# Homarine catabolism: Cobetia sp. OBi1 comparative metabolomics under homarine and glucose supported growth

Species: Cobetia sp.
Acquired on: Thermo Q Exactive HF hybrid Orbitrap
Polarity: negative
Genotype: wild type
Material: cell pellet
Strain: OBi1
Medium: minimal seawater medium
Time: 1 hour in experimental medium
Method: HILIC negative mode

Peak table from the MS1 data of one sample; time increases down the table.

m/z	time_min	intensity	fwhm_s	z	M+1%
94.963	2.23	3.2e4	18	-	-
93.019	2.23	2.7e4	6	-	-
261.134	2.25	1.8e5	5	-	-
93.000	2.25	1.6e5	5	-	-
167.087	2.25	1.3e5	5	-	-
92.020	2.25	1.2e5	5	-	-
61.998	2.25	9.7e4	20	-	-
161.082	2.25	5.7e4	14	-	-
151.039	2.25	4.7e4	11	-	-
185.082	2.25	4.6e4	7	-	-
76.003	2.25	4.4e4	6	-	-
286.087	2.25	2.7e4	4	-	-
98.035	2.25	2.7e4	20	-	-
159.102	2.27	2.2e5	4	-	-
136.070	2.27	1.8e5	4	-	-
143.070	2.27	1.7e5	4	-	-
74.990	2.27	1.2e5	5	-	-
401.615	2.27	1.0e5	4	-	-
145.086	2.27	8.3e4	6	-	-
99.044	2.27	8.1e4	7	-	-
166.080	2.27	5.9e4	4	-	-
93.018	2.27	5.8e4	5	-	-
187.097	2.27	5.2e4	6	-	-
201.113	2.27	3.9e4	7	-	-
113.060	2.27	3.7e4	13	-	-
113.035	2.29	2.3e5	8	-	-
129.055	2.29	1.7e5	6	-	-
117.055	2.29	1.4e5	5	-	-
186.113	2.29	1.3e5	3	-	-
94.996	2.29	3.5e4	146	-	-
414.876	2.29	3.3e4	52	-	-
173.045	2.29	2.9e4	5	-	-
99.008	2.30	2.3e5	6	-	-
103.998	2.30	3.3e4	27	-	-
132.867	2.30	3.0e4	14	-	-
170.082	2.32	3.7e4	17	-	-
155.946	2.34	6.0e4	57	-	-
107.933	2.34	5.5e4	28	-	-
623.299	2.34	4.3e4	28	-	-
203.869	2.34	3.9e4	22	-	-
